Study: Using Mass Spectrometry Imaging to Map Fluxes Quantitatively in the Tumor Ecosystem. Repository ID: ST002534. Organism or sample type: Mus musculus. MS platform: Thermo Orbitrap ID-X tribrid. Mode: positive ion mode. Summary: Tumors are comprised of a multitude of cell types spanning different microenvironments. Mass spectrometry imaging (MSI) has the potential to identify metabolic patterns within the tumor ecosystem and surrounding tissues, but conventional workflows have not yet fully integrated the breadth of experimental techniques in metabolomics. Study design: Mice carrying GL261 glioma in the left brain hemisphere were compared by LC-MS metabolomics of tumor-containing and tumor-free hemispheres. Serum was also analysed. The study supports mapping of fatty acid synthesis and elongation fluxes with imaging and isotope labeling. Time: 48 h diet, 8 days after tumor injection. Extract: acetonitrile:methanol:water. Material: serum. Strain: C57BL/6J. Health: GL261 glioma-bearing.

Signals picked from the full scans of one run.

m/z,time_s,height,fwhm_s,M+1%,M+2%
212.095,543,3.9e5,27,-,-
104.107,547,3.6e5,7,-,-
104.107,554,8.2e6,7,4,-
122.096,554,2.6e6,29,-,-
104.107,558,1.9e7,7,-,-
104.107,560,2.6e7,9,13,-
158.961,565,3.2e5,13,-,-
104.107,567,3.6e7,17,0,1
105.110,569,2.9e6,13,13,1
157.097,569,5.9e5,17,7,-
104.109,569,3.5e5,20,-,-
104.107,582,6.0e6,9,-,-
122.096,587,2.3e6,24,-,-
203.150,593,4.9e5,9,18,-
212.095,593,3.8e5,40,-,-
198.953,593,3.8e5,112,-,-
124.087,593,2.2e5,226,-,-
79.042,600,1.8e5,233,-,-
122.096,602,2.2e6,27,-,-
176.971,607,4.1e6,13,-,-
212.095,607,4.0e5,13,-,-
144.982,611,1.6e6,27,-,-
176.971,618,4.0e6,36,-,-
198.953,618,3.7e5,24,-,-
122.096,631,2.1e6,27,-,-
144.982,636,1.6e6,33,-,-
116.071,636,4.9e5,16,8,7
133.097,636,4.7e5,16,9,6
212.095,642,4.5e5,20,-,-
176.971,651,3.8e6,106,-,-
122.096,660,1.9e6,18,-,-
144.982,660,1.5e6,20,-,-
146.980,660,7.0e5,16,-,-
123.055,665,1.8e5,243,5,-
144.982,671,1.5e6,33,-,-
147.113,671,5.9e5,7,-,-
130.086,671,3.0e5,7,-,-
122.096,674,1.8e6,11,-,-
84.081,676,1.7e6,7,-,-
130.086,678,3.7e6,11,10,-
147.113,682,9.8e6,13,0,-
130.086,682,5.6e6,13,6,-
212.095,682,1.8e6,24,6,4
148.116,682,6.6e5,15,2,-
129.102,682,2.5e5,15,4,-
84.081,685,3.8e6,9,6,-
84.081,689,2.3e6,13,-,-
147.113,691,3.2e6,11,-,-
178.129,702,2.1e5,7,-,-
122.096,707,1.8e6,11,-,-
144.982,707,1.7e6,20,-,-
175.119,709,9.1e6,15,-,-
176.122,709,3.1e6,18,21,15
158.092,709,2.7e5,18,-,-
116.071,709,2.6e5,18,7,4
179.132,709,2.5e5,15,-,-
130.098,709,1.9e5,15,-,-
122.096,722,1.6e6,9,-,-
144.982,722,1.5e6,36,-,-
352.935,731,1.0e6,123,-,-
122.096,742,1.5e6,18,-,-
122.097,751,1.4e6,16,-,-
160.076,760,1.0e6,45,10,-
144.982,776,1.2e6,16,-,-
124.087,780,2.0e5,75,-,-
176.971,782,3.6e6,65,-,-
122.096,782,1.3e6,9,-,-
198.953,782,4.8e5,100,-,-
122.097,791,1.2e6,11,-,-
146.980,800,6.6e5,91,-,-
122.096,805,1.2e6,9,-,-
374.917,809,1.9e5,123,2,-
396.899,812,1.8e5,11,-,-
198.953,814,6.9e5,36,1,1
128.953,814,3.7e5,7,-,-
220.935,821,8.1e5,36,1,1
242.917,823,6.2e5,32,1,-
264.899,823,4.8e5,32,-,-
286.881,823,3.4e5,28,-,-
318.900,829,6.3e5,17,3,2
486.865,829,4.3e5,17,5,3
508.847,829,3.5e5,17,5,3
592.829,829,2.9e5,17,7,4
530.829,829,2.5e5,17,6,3
128.953,831,3.0e7,8,1,1
234.918,831,8.8e6,19,2,1
274.910,831,8.4e6,19,2,1
340.882,831,5.0e6,17,3,2
168.946,831,4.4e6,19,1,1
380.875,831,2.0e6,17,3,2
446.846,831,1.2e6,17,5,2
424.864,831,1.1e6,17,4,2
402.882,831,6.0e5,17,5,2
570.847,831,4.1e5,17,7,3
654.829,831,3.2e5,17,9,5
486.839,831,2.4e5,17,4,-
716.830,831,2.4e5,17,10,5
676.811,831,2.2e5,17,8,5
632.847,831,2.2e5,17,9,5
128.953,833,3.1e7,12,1,1
208.939,833,6.7e5,19,-,-
128.953,839,2.5e7,9,-,-
144.928,841,8.8e5,7,1,11
250.892,844,3.8e5,11,-,-
290.884,844,3.1e5,11,-,-
184.920,844,1.9e5,11,-,-
144.927,846,1.4e6,9,1,7
160.901,850,7.2e5,14,-,-
176.875,853,4.3e5,11,-,-
94.930,853,2.0e5,14,-,-
176.971,862,2.7e6,23,-,-
212.095,864,4.7e5,20,-,-
122.096,866,6.0e5,9,-,-
176.971,873,3.3e6,11,-,-
144.982,873,9.7e5,25,-,-
176.971,882,3.5e6,9,-,-
198.953,882,5.4e5,25,-,-
212.095,887,6.6e5,66,-,-
176.971,889,3.5e6,29,-,-
198.953,907,5.4e5,25,-,-
122.096,909,7.6e5,11,-,-
124.087,911,1.9e5,39,-,-
122.096,914,7.6e5,9,-,-
146.980,916,5.7e5,57,-,-
176.971,921,3.4e6,9,-,-
144.982,923,1.2e6,14,-,-
198.953,925,5.5e5,32,-,-
144.982,936,1.3e6,20,-,-
122.097,939,7.9e5,9,-,-
122.096,948,8.7e5,18,-,-
